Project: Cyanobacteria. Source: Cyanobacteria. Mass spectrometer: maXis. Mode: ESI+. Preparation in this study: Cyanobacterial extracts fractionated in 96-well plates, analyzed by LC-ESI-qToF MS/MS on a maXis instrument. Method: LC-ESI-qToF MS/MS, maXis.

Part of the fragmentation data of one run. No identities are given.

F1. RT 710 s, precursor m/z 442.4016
peaks = [(96.0850, 62), (129.9890, 59), (173.0766, 72), (241.2714, 56), (257.1369, 70), (261.1862, 77), (265.7017, 66), (269.1708, 81), (295.1845, 61), (304.9673, 97), (332.1792, 75), (375.2367, 72), (376.1547, 69), (376.2474, 66), (410.2846, 55), (420.2155, 62), (439.2275, 100), (439.5012, 62), (440.2332, 78), (440.5130, 55)]

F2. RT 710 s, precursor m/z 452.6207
peaks = [(139.9399, 48), (142.1354, 60), (182.0306, 77), (183.0954, 51), (201.1659, 60), (216.9216, 100), (217.1005, 70), (227.9527, 60), (229.2706, 70), (232.9809, 67), (243.2849, 49), (254.2858, 68), (275.0302, 64), (284.3015, 56), (315.9913, 49), (320.8634, 58), (367.1243, 71), (367.1968, 48), (383.1302, 48), (387.1645, 55), (413.2623, 70), (414.2674, 51), (419.2494, 48), (419.7536, 64), (430.9343, 56), (438.2946, 42), (450.2370, 53), (450.2673, 58)]

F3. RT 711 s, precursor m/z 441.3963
peaks = [(134.9984, 35), (280.1327, 32), (286.3183, 41), (291.2318, 44), (304.9709, 37), (306.9271, 40), (311.2935, 44), (315.1570, 44), (371.1605, 26), (371.2002, 34), (372.2519, 40), (399.2589, 37), (438.2345, 86), (438.4948, 100), (439.2347, 38), (439.2483, 55), (439.3448, 52), (439.5041, 28)]

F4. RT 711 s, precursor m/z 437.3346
peaks = [(128.1239, 68), (132.9897, 57), (151.0394, 58), (173.0845, 55), (228.0428, 68), (231.0820, 60), (232.9748, 65), (252.8756, 51), (266.9651, 83), (299.0228, 58), (301.2120, 77), (312.1191, 68), (334.2862, 54), (371.1544, 94), (402.2627, 75), (434.2475, 63), (434.2906, 100), (435.2371, 72)]

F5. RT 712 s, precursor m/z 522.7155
peaks = [(226.9512, 6), (228.2318, 9), (228.2535, 5), (252.8759, 8), (256.2563, 8), (261.1255, 5), (270.2778, 5), (270.3161, 13), (271.3195, 4), (282.3156, 7), (320.8642, 7), (388.8586, 5), (423.1502, 4), (437.2285, 4), (441.2909, 4), (449.9867, 5), (455.3122, 7), (456.8371, 5), (480.4138, 4), (480.5141, 100), (481.5122, 29), (482.5211, 5), (483.3625, 5), (485.7850, 5), (519.3491, 6), (519.8044, 5), (520.3333, 5), (520.5797, 15)]

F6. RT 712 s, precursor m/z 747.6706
peaks = [(135.0147, 12), (158.9730, 15), (161.0944, 15), (177.0956, 15), (205.0837, 32), (226.9500, 29), (233.0793, 22), (234.1569, 13), (251.0917, 100), (252.0962, 16), (269.1014, 33), (270.1058, 19), (377.2599, 13), (575.3532, 34), (576.3768, 15), (633.4097, 16), (634.4162, 14), (635.3760, 21), (636.3810, 21), (683.4377, 15), (687.4907, 32), (688.4902, 17), (690.5356, 14), (709.3800, 22), (744.5381, 50), (744.8184, 30), (745.4337, 18), (745.5397, 29)]

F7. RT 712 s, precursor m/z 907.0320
peaks = [(158.9656, 30), (178.9803, 11), (226.9507, 100), (227.0045, 11), (243.9405, 18), (278.8489, 10), (298.0261, 10), (301.2020, 10), (302.9832, 10), (362.9261, 38), (430.9070, 14), (494.5666, 28), (498.9002, 27), (515.2186, 10), (537.2270, 16), (555.2388, 29), (566.8886, 27), (582.2145, 19), (587.2657, 14), (631.2598, 19), (632.2575, 16), (634.8732, 21), (702.8638, 31), (770.8441, 21), (771.8557, 15), (843.0890, 12), (903.5728, 19), (904.5782, 18)]

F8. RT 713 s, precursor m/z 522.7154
peaks = [(141.1668, 7), (163.0907, 7), (207.9281, 6), (216.9289, 6), (228.2383, 6), (251.9177, 7), (254.8764, 6), (260.1261, 6), (268.2608, 6), (270.3158, 17), (308.3023, 8), (310.3183, 6), (315.1571, 6), (354.0988, 6), (385.0023, 6), (403.4730, 6), (409.8093, 6), (455.3127, 6), (475.4278, 6), (476.7478, 6), (478.5282, 6), (479.3192, 6), (480.5127, 100), (481.5161, 21), (490.7887, 6), (507.7471, 6), (519.3044, 10), (520.5781, 32)]

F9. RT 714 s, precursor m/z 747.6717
peaks = [(158.9650, 19), (205.0862, 16), (206.0899, 18), (207.0984, 15), (226.9516, 26), (233.0845, 16), (241.1160, 12), (251.0900, 100), (252.0938, 19), (269.0994, 34), (362.9226, 14), (402.2628, 14), (403.2132, 15), (463.2290, 24), (515.3309, 15), (521.2955, 15), (575.3528, 36), (576.3552, 27), (635.3757, 14), (687.4827, 35), (688.4843, 18), (709.3777, 26), (710.3888, 14), (743.5256, 21), (744.5314, 15), (745.4129, 14), (745.5591, 21), (745.8438, 12)]

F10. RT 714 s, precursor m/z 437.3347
peaks = [(129.9868, 55), (193.0475, 54), (201.9740, 67), (226.9473, 54), (228.1330, 69), (232.9766, 54), (273.0110, 66), (293.0993, 84), (321.8587, 61), (355.1894, 63), (362.2222, 60), (388.8541, 64), (396.4150, 52), (423.3340, 79), (433.7563, 73), (434.2881, 45), (434.4529, 87), (435.1765, 84), (435.2199, 100), (435.4033, 72)]

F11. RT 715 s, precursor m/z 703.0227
peaks = [(158.9643, 21), (159.9693, 9), (162.0500, 8), (189.0833, 8), (226.9498, 100), (265.9624, 8), (292.1251, 9), (294.9413, 17), (362.9244, 17), (367.9057, 8), (419.1794, 9), (430.9137, 72), (431.0698, 8), (432.8855, 8), (432.9344, 8), (434.8503, 10), (452.8011, 7), (481.2633, 7), (498.9056, 37), (519.9616, 7), (551.3320, 9), (566.8781, 29), (591.3887, 13), (592.3869, 8), (635.8838, 7), (699.4109, 8), (700.6788, 9), (701.3905, 27)]

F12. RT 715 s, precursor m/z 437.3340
peaks = [(247.1735, 57), (265.9701, 42), (267.1630, 47), (270.9690, 62), (271.0771, 56), (300.9973, 66), (310.2124, 53), (313.7837, 49), (321.8687, 46), (346.1557, 44), (371.1688, 59), (376.2004, 54), (392.2117, 48), (396.4150, 57), (409.8447, 44), (434.2912, 100), (435.2951, 51)]

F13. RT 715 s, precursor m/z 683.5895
peaks = [(150.1283, 38), (151.0171, 43), (221.0853, 45), (225.9167, 55), (226.9517, 100), (252.8688, 42), (265.9560, 39), (275.1089, 40), (276.9174, 38), (362.9274, 53), (395.9369, 38), (410.8606, 39), (430.9073, 57), (438.2264, 38), (466.2897, 49), (495.2578, 39), (496.2651, 50), (503.3120, 41), (522.5468, 38), (533.2043, 40), (541.9801, 40), (551.3264, 50), (613.3582, 65), (615.3426, 38), (619.5556, 46), (650.9003, 39), (663.4527, 58), (664.4564, 65)]

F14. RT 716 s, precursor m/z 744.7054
peaks = [(187.0761, 26), (189.0916, 17), (205.0817, 26), (226.9512, 39), (233.0787, 57), (251.0899, 100), (252.0931, 24), (265.9601, 22), (269.1049, 71), (290.1365, 20), (307.1288, 21), (308.1433, 34), (430.9156, 33), (463.2263, 30), (469.9315, 18), (515.3269, 27), (572.3498, 17), (572.4006, 21), (575.3582, 52), (605.8956, 17), (684.5101, 31), (686.5180, 17), (687.4813, 51), (688.4796, 16), (741.4414, 20), (741.6962, 28), (742.5231, 46), (742.8239, 19)]

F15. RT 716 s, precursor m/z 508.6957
peaks = [(110.0367, 56), (139.0395, 53), (200.9539, 43), (254.2884, 36), (265.1534, 49), (265.9836, 60), (268.3026, 47), (268.9517, 43), (270.2685, 43), (286.3009, 54), (288.1525, 54), (311.9112, 47), (395.8538, 46), (419.2242, 48), (435.2570, 55), (437.2300, 52), (438.2456, 45), (439.2435, 48), (441.2986, 100), (459.2135, 45), (461.9853, 57), (464.5424, 66), (471.2834, 40), (506.1420, 43), (506.3793, 46), (506.5276, 43)]

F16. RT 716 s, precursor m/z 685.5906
peaks = [(158.9651, 7), (199.0911, 4), (226.9491, 12), (257.9577, 4), (265.9593, 9), (266.0067, 5), (294.9295, 6), (295.9392, 4), (325.0608, 7), (341.0290, 5), (362.9232, 4), (430.9087, 5), (469.9241, 5), (497.5523, 4), (498.8944, 5), (544.4484, 4), (546.8703, 4), (575.4208, 4), (585.6575, 4), (613.3607, 4), (614.3320, 4), (648.7556, 4), (682.3177, 4), (682.4238, 6), (683.4324, 100), (683.5650, 7), (683.6595, 6), (683.9926, 4)]

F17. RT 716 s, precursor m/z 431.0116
peaks = [(90.9758, 5), (158.8064, 4), (158.9629, 21), (184.8876, 6), (184.9066, 6), (200.9486, 4), (226.9506, 100), (227.9522, 8), (228.2411, 6), (228.9503, 6), (245.0604, 5), (259.1352, 5), (265.9721, 6), (294.9373, 4), (298.3177, 5), (311.2952, 5), (312.3089, 5), (361.1094, 5), (362.9242, 5), (363.1619, 6), (366.1906, 4), (378.0638, 4), (415.2484, 7), (428.2326, 5), (429.1784, 4), (429.2363, 4), (429.3124, 14)]

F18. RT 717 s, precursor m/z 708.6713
peaks = [(119.0810, 6), (130.9892, 6), (158.9669, 6), (226.9515, 6), (267.9641, 8), (329.1395, 6), (362.9306, 9), (435.6523, 6), (439.2017, 39), (440.2033, 18), (469.9200, 8), (495.2639, 100), (496.2680, 33), (497.2692, 10), (551.3284, 76), (551.3890, 8), (552.3353, 21), (553.3389, 11), (563.8841, 6), (607.3922, 29), (608.3909, 11), (663.4527, 78), (664.4585, 35), (665.4620, 15), (666.4550, 9), (687.1241, 7), (704.8151, 13), (705.4644, 13)]

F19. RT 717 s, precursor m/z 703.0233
peaks = [(158.9623, 27), (226.9516, 99), (254.2888, 8), (266.9878, 9), (294.9398, 22), (362.9259, 44), (363.9359, 9), (430.9119, 100), (432.9193, 8), (439.1935, 8), (462.2556, 8), (477.2473, 8), (495.2673, 39), (498.9004, 29), (536.3252, 10), (551.3298, 15), (566.8900, 21), (566.9646, 9), (567.8873, 12), (568.8806, 8), (591.3790, 15), (591.4153, 14), (607.3901, 21), (663.4549, 23), (673.3907, 8), (685.4454, 9), (700.3956, 10), (701.3931, 22)]

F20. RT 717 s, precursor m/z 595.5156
peaks = [(122.0945, 19), (158.9661, 22), (171.0640, 36), (174.0834, 18), (226.9518, 22), (226.9772, 18), (230.1119, 16), (237.1349, 18), (252.8777, 28), (257.0093, 23), (268.2991, 17), (294.9370, 19), (331.1735, 22), (362.9258, 29), (363.9283, 20), (367.2195, 18), (440.8597, 19), (469.2343, 17), (476.3348, 18), (495.3354, 20), (509.2754, 46), (525.2883, 100), (550.5922, 31), (576.6434, 17), (592.7050, 18), (593.2865, 33), (593.3394, 26), (593.6274, 31)]

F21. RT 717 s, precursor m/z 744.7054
peaks = [(205.0859, 29), (226.9496, 24), (233.0803, 53), (251.0894, 79), (269.1008, 100), (290.1441, 18), (305.1689, 22), (308.1493, 18), (362.9274, 21), (430.9114, 23), (474.1094, 16), (495.2718, 27), (515.3319, 23), (570.3892, 17), (572.3981, 18), (575.3568, 21), (576.3550, 28), (605.8975, 19), (627.4475, 27), (632.4044, 19), (636.3736, 16), (684.5137, 30), (685.5172, 20), (687.4827, 57), (741.4597, 27), (741.6161, 16), (742.5333, 20), (742.6678, 16)]

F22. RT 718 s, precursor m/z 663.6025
peaks = [(158.9627, 23), (189.1606, 10), (226.9494, 36), (245.1979, 11), (252.8760, 14), (256.9683, 11), (311.3004, 10), (328.0759, 10), (362.9263, 39), (363.9100, 10), (383.1366, 16), (430.9115, 29), (439.2010, 86), (440.1990, 36), (441.2134, 16), (477.4352, 10), (480.2352, 13), (495.2662, 100), (496.2660, 34), (497.2757, 20), (529.3028, 13), (551.3293, 28), (552.3175, 17), (607.3935, 36), (608.4039, 11), (609.4076, 15), (659.9557, 10), (661.4585, 16)]

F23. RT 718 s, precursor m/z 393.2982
peaks = [(158.9585, 49), (158.9772, 51), (159.9699, 56), (203.0646, 75), (226.9514, 100), (255.9612, 47), (256.9683, 44), (264.9307, 44), (284.7987, 51), (327.2114, 55), (340.1812, 63), (390.2739, 95), (391.1918, 94), (391.2536, 74)]

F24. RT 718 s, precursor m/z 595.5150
peaks = [(147.1157, 29), (156.0725, 31), (158.9639, 51), (171.0617, 28), (226.9525, 89), (231.1217, 29), (243.1704, 33), (254.2852, 49), (256.9619, 31), (282.3164, 35), (294.9320, 35), (296.3166, 30), (347.1647, 27), (362.9251, 92), (390.9843, 28), (393.1989, 39), (460.9054, 29), (468.2270, 33), (492.5499, 47), (523.6044, 27), (525.2837, 100), (526.3040, 29), (529.2615, 29), (529.4493, 28), (549.8257, 31), (578.6198, 27), (579.3045, 33), (593.5288, 29)]

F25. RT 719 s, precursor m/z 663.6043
peaks = [(133.1001, 6), (158.9642, 16), (226.9520, 20), (248.8009, 6), (252.8793, 6), (265.9684, 9), (281.2535, 6), (287.1546, 6), (327.0688, 12), (362.9253, 32), (383.1399, 35), (430.9091, 14), (439.2029, 96), (440.2090, 31), (440.3803, 6), (495.2662, 100), (496.2692, 43), (497.2704, 7), (498.9008, 6), (551.3347, 24), (552.3290, 16), (566.9015, 7), (595.3816, 6), (607.3945, 61), (608.3929, 27), (609.3984, 7), (653.9476, 6), (661.4666, 12)]

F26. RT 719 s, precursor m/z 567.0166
peaks = [(158.9639, 52), (200.9716, 11), (226.9508, 100), (227.9501, 11), (265.9586, 18), (282.3104, 22), (284.3054, 11), (294.9414, 32), (295.9344, 11), (296.3316, 12), (311.2976, 11), (315.1541, 12), (362.9265, 97), (363.9520, 13), (401.8764, 11), (430.9126, 26), (431.9171, 15), (458.9467, 11), (498.9098, 12), (500.9283, 12), (508.3221, 12), (510.5500, 10), (521.5803, 13), (526.0894, 12), (532.3520, 11), (563.8901, 10), (564.5989, 10), (565.3259, 30)]

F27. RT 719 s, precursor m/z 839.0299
peaks = [(129.9938, 6), (158.9642, 8), (173.0776, 100), (174.0797, 18), (174.1074, 5), (175.1297, 9), (176.1344, 6), (177.1377, 6), (178.1553, 7), (226.9505, 60), (228.9577, 5), (265.9623, 6), (287.0871, 5), (295.0211, 6), (311.9335, 5), (362.9250, 10), (430.9105, 18), (446.2799, 5), (498.9029, 9), (510.3387, 6), (512.3772, 5), (566.8885, 19), (567.8937, 6), (605.9182, 5), (634.8848, 15), (685.4287, 9), (702.8662, 13), (770.8835, 6)]

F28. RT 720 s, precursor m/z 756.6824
peaks = [(94.0660, 62), (145.9595, 8), (158.9669, 9), (226.9497, 26), (242.9254, 8), (362.2077, 11), (424.2484, 8), (424.7732, 9), (425.7704, 8), (426.2551, 9), (483.1486, 7), (503.3006, 8), (550.9698, 8), (583.8976, 10), (619.5382, 11), (663.4584, 10), (668.0891, 9), (685.2438, 8), (685.4371, 100), (686.4415, 84), (686.6511, 8), (687.4415, 15), (688.4464, 11), (692.4462, 8), (705.4938, 8), (753.4220, 13), (754.4219, 9), (754.4910, 17)]

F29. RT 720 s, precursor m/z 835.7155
peaks = [(158.9650, 10), (160.1059, 3), (173.0781, 100), (174.0801, 14), (174.1258, 3), (176.1442, 3), (214.1525, 3), (226.9509, 22), (228.9569, 3), (347.0759, 3), (362.9252, 5), (391.2719, 3), (430.9126, 10), (441.7679, 3), (468.3134, 3), (471.7779, 3), (506.3186, 4), (507.8108, 3), (510.3525, 3), (566.8869, 19), (634.8658, 6), (685.4277, 4), (702.8621, 12), (737.5643, 3), (771.4892, 5), (831.6022, 7), (832.5938, 7), (833.5962, 8)]

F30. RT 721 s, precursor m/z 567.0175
peaks = [(100.1395, 14), (135.0054, 9), (137.1154, 8), (158.9641, 39), (186.0885, 10), (226.9512, 100), (227.9558, 9), (254.2796, 10), (256.9617, 9), (265.9652, 8), (282.3271, 14), (283.3261, 9), (294.9407, 23), (362.9247, 81), (363.9307, 13), (428.2824, 8), (428.8386, 8), (430.9144, 51), (430.9552, 8), (431.9146, 10), (503.1436, 9), (506.1030, 8), (520.5666, 9), (523.5585, 9), (536.3165, 9), (565.3251, 23), (565.3811, 20), (565.4877, 11)]

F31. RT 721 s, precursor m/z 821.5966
peaks = [(146.0792, 4), (153.1329, 4), (156.1390, 4), (157.0884, 5), (158.0801, 4), (158.0965, 4), (162.1277, 25), (163.1177, 5), (164.1191, 4), (226.9503, 12), (265.9583, 4), (270.9828, 4), (300.1321, 5), (346.1677, 6), (362.9268, 6), (402.9577, 5), (430.9190, 8), (485.7994, 6), (498.9127, 6), (651.8589, 4), (685.1127, 6), (685.4353, 100), (685.6558, 5), (686.4354, 29), (687.4378, 12), (765.6700, 4), (817.5058, 6), (821.5856, 8)]

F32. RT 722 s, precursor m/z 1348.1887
peaks = [(197.9726, 3), (226.9513, 6), (299.1677, 3), (362.9348, 3), (398.8339, 2), (401.9337, 3), (430.9109, 15), (486.0919, 2), (486.9259, 3), (532.9163, 2), (566.8934, 6), (576.9166, 2), (684.3578, 3), (685.4352, 100), (685.8058, 3), (686.2019, 2), (686.4411, 38), (687.4449, 13), (709.2827, 3), (726.4562, 2), (733.7637, 2), (821.0921, 3), (854.7313, 2), (1013.8750, 3), (1018.3788, 3), (1249.3475, 3), (1266.2859, 4), (1310.3049, 3)]

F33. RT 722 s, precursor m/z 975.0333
peaks = [(158.9650, 22), (184.8987, 12), (209.0374, 17), (226.9523, 33), (228.9515, 11), (265.9643, 19), (282.1684, 10), (294.9368, 15), (309.1371, 17), (310.1356, 11), (311.2130, 12), (312.2237, 11), (313.2079, 14), (315.1037, 100), (315.2281, 10), (316.1096, 25), (317.2132, 15), (362.9257, 45), (430.9138, 12), (498.9041, 16), (566.8936, 18), (634.8607, 14), (685.4318, 16), (687.4357, 14), (702.8641, 25), (703.8901, 15), (770.8527, 18), (838.8438, 24)]

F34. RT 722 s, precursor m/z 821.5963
peaks = [(121.0874, 8), (129.9823, 8), (158.1569, 10), (158.9631, 17), (160.1128, 8), (164.1416, 9), (189.0894, 7), (209.0345, 7), (226.9507, 10), (236.0884, 8), (289.3402, 7), (294.9353, 7), (362.9281, 17), (389.2037, 7), (430.9153, 8), (430.9471, 7), (486.3465, 7), (496.3197, 8), (605.8931, 7), (684.4463, 9), (685.4345, 100), (686.4374, 61), (687.2710, 8), (687.4433, 24), (688.4557, 11), (703.4410, 7), (726.3275, 7), (817.6003, 7)]

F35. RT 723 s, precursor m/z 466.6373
peaks = [(129.9869, 32), (135.0008, 29), (158.9621, 39), (211.1112, 44), (215.2194, 31), (226.9497, 81), (229.0027, 31), (240.2651, 42), (243.2479, 33), (251.0280, 32), (265.9609, 100), (301.9898, 31), (341.1507, 31), (357.1425, 32), (362.9280, 20), (432.2783, 33), (463.2855, 51), (463.7880, 86), (464.3051, 81), (464.3807, 37)]

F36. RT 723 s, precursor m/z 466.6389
peaks = [(129.9849, 38), (155.0649, 36), (158.9661, 80), (181.1058, 38), (184.8853, 35), (203.2462, 35), (221.1513, 35), (225.1436, 38), (227.9651, 36), (233.9135, 37), (242.2492, 40), (242.2804, 35), (243.2481, 38), (256.2703, 35), (257.3130, 36), (259.1198, 44), (265.9629, 81), (341.0959, 55), (352.7975, 44), (362.9281, 44), (394.2573, 37), (442.8853, 43), (454.7358, 45), (463.2984, 59), (463.7791, 75), (464.1781, 62), (464.3042, 100), (464.7844, 33)]

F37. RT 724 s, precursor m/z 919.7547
peaks = [(226.9481, 15), (243.9469, 5), (253.1720, 7), (255.1301, 6), (256.1588, 5), (257.0994, 100), (257.1311, 12), (258.1012, 14), (258.2012, 6), (259.0764, 13), (259.1029, 5), (261.1300, 17), (283.3198, 5), (360.1918, 5), (362.9270, 9), (401.9522, 5), (439.1576, 5), (488.8604, 5), (495.2567, 5), (552.3491, 5), (609.1014, 5), (635.3644, 5), (664.4625, 8), (673.9243, 5), (685.4370, 5), (686.4382, 7), (917.5591, 6), (917.6050, 8)]

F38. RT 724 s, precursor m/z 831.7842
peaks = [(150.1313, 8), (164.1754, 7), (171.0619, 6), (173.0779, 100), (206.8738, 6), (216.9229, 15), (226.9533, 20), (231.1067, 7), (246.9305, 6), (259.0941, 6), (265.9784, 7), (266.9688, 7), (267.0892, 10), (285.0978, 7), (332.1534, 7), (337.1455, 7), (353.0928, 6), (421.8947, 7), (430.9138, 9), (495.2213, 7), (549.2521, 7), (566.8853, 7), (699.8442, 7), (719.4713, 13), (720.4619, 20), (829.5065, 9), (829.5247, 6), (829.7617, 6)]

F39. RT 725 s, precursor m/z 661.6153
peaks = [(161.0596, 24), (179.0690, 31), (207.0634, 30), (225.0738, 79), (226.0783, 30), (307.1088, 14), (377.1893, 29), (383.1411, 29), (384.1416, 14), (419.2075, 11), (437.2117, 38), (439.2003, 45), (440.2076, 24), (489.3188, 28), (490.3216, 17), (495.2639, 100), (496.2686, 26), (546.3825, 11), (549.3384, 48), (550.3382, 30), (551.3325, 24), (601.4404, 24), (607.3885, 28), (608.4005, 26), (658.5074, 26), (659.3537, 12), (659.5021, 14), (659.6084, 11)]

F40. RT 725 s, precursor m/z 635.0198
peaks = [(117.0703, 10), (158.0153, 11), (158.9618, 55), (160.9733, 12), (179.0682, 12), (219.1494, 16), (221.9303, 15), (226.9516, 100), (243.1146, 11), (265.9619, 13), (288.9987, 12), (294.9354, 15), (296.3247, 14), (305.1592, 11), (311.3011, 13), (355.3025, 12), (362.9280, 90), (408.1881, 10), (411.3261, 10), (430.9160, 92), (454.1631, 11), (498.9014, 19), (504.3546, 13), (566.8142, 17), (569.3221, 15), (617.4263, 13), (633.4160, 18), (633.4518, 14)]

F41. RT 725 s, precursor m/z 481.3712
peaks = [(187.0591, 69), (195.1187, 90), (209.0375, 84), (213.1140, 60), (226.9519, 40), (228.1304, 68), (228.2326, 65), (229.2378, 65), (287.1444, 61), (316.8415, 63), (352.0242, 89), (377.3684, 68), (397.1431, 69), (403.1865, 69), (411.1687, 58), (415.2584, 66), (420.2042, 73), (425.8894, 63), (426.4153, 66), (441.2968, 100), (442.2981, 94), (444.1300, 56), (448.2536, 65), (478.2836, 56), (479.2570, 66), (479.5311, 63)]

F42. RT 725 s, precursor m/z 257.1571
peaks = [(144.0782, 91), (184.0988, 79), (215.1262, 65), (239.1564, 79), (241.2967, 77), (255.1452, 70), (255.1649, 98), (255.1978, 100)]

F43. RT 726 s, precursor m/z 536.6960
peaks = [(172.7996, 26), (207.1372, 30), (226.9498, 26), (256.2925, 29), (264.9308, 32), (265.9655, 100), (266.9701, 30), (282.3291, 28), (283.3216, 32), (284.2987, 36), (300.9604, 26), (312.8197, 30), (332.1436, 36), (345.1174, 25), (362.9231, 26), (368.2125, 26), (463.2626, 28), (472.9542, 25), (478.5361, 40), (493.5576, 51), (494.5313, 77), (495.3098, 50), (495.5264, 60), (518.5759, 27), (519.1516, 30), (533.5813, 78), (534.5853, 63), (534.6547, 36)]

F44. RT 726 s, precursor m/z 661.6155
peaks = [(161.0596, 27), (179.0693, 30), (189.0525, 16), (207.0646, 33), (208.0682, 14), (225.0747, 100), (226.0777, 19), (226.9505, 15), (243.0881, 12), (265.0676, 9), (362.9229, 9), (377.1920, 27), (378.1961, 13), (437.2140, 23), (439.2041, 13), (489.3174, 75), (490.3200, 13), (495.2632, 13), (496.2650, 9), (546.3812, 12), (549.3420, 39), (550.3470, 21), (601.4426, 63), (602.4470, 19), (607.3887, 9), (658.4979, 55), (659.3550, 9), (659.5060, 35)]

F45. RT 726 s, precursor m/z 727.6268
peaks = [(226.9487, 2), (227.1362, 1), (252.8764, 2), (641.4702, 1), (661.4595, 10), (662.4735, 4), (685.4362, 100), (686.4388, 50), (687.4431, 19), (688.4439, 3), (703.4491, 1), (725.5173, 1), (725.8228, 1)]

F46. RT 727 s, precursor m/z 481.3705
peaks = [(127.1417, 25), (136.1128, 24), (141.1242, 41), (147.1034, 28), (216.9246, 25), (217.1122, 25), (226.9473, 24), (231.1365, 30), (239.1373, 25), (254.2858, 31), (256.2570, 29), (261.1445, 25), (273.0602, 24), (277.8957, 27), (282.3052, 24), (311.2303, 24), (340.3643, 31), (354.3647, 31), (375.1906, 25), (412.1613, 27), (441.2941, 100), (442.2983, 40), (478.1914, 29), (478.3132, 23), (478.5338, 69), (479.2540, 26), (479.3017, 31), (479.4019, 29)]

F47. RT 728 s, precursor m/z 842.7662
peaks = [(122.0942, 27), (147.0863, 19), (158.9634, 46), (226.9500, 100), (270.1214, 19), (279.0821, 23), (300.1527, 23), (301.1586, 22), (317.1784, 19), (318.1169, 20), (328.1074, 21), (328.1507, 40), (346.1668, 45), (347.1663, 25), (362.9248, 25), (472.9007, 19), (537.9203, 32), (566.8877, 20), (568.8989, 24), (610.4195, 19), (670.4218, 28), (671.4407, 19), (702.8621, 22), (730.4478, 27), (772.4767, 29), (782.5563, 63), (783.5546, 36), (785.5880, 24)]

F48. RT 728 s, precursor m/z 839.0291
peaks = [(133.0882, 9), (158.9640, 26), (161.0182, 8), (172.1169, 9), (197.9721, 8), (226.9512, 100), (300.1590, 9), (301.1666, 8), (309.1375, 8), (318.1830, 9), (328.1532, 8), (332.2440, 8), (346.1618, 12), (362.9226, 26), (430.9122, 14), (498.9042, 12), (499.9338, 8), (564.4223, 9), (566.8870, 46), (634.8698, 20), (670.4280, 13), (702.8588, 14), (722.5428, 11), (770.7648, 9), (770.8385, 19), (771.4938, 15), (782.5534, 19), (783.5715, 11)]

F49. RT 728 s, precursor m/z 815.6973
peaks = [(122.0921, 16), (129.9865, 19), (150.1268, 59), (151.1284, 47), (152.1172, 16), (158.9660, 53), (226.9492, 100), (228.9539, 17), (251.0936, 20), (268.9695, 18), (281.9338, 18), (291.1499, 18), (337.0224, 22), (362.9351, 33), (430.9138, 25), (450.0361, 22), (474.9280, 22), (522.6036, 16), (529.4385, 17), (540.8867, 17), (565.5291, 19), (640.3681, 20), (689.4831, 20), (704.4822, 29), (770.8532, 19), (775.5511, 17), (812.7190, 17), (813.7239, 29)]

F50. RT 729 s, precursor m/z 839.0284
peaks = [(122.0969, 7), (158.9629, 15), (173.0784, 8), (177.1265, 6), (226.9520, 100), (265.9591, 10), (284.1537, 6), (300.1528, 6), (346.1646, 12), (362.9270, 16), (364.1707, 10), (392.8904, 6), (430.9093, 22), (469.9268, 6), (498.8956, 9), (566.8873, 37), (610.3826, 8), (634.8797, 17), (635.8747, 6), (648.4464, 7), (670.4303, 7), (702.8639, 35), (730.4388, 11), (770.8610, 11), (771.4808, 15), (772.4911, 6), (782.5594, 12), (836.5678, 6)]

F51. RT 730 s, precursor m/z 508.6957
peaks = [(155.0620, 54), (226.9532, 54), (232.1237, 65), (239.9564, 58), (242.2616, 63), (243.1451, 78), (256.2537, 67), (256.2951, 76), (270.3040, 60), (296.3412, 51), (309.9886, 71), (327.1986, 53), (347.1381, 61), (355.1442, 57), (435.1664, 50), (437.2320, 53), (438.2319, 56), (439.1960, 53), (441.2893, 86), (443.3451, 65), (450.2646, 51), (460.2682, 87), (466.5040, 96), (474.7942, 76), (493.4238, 51), (506.5596, 100), (507.0385, 51), (507.1102, 61)]
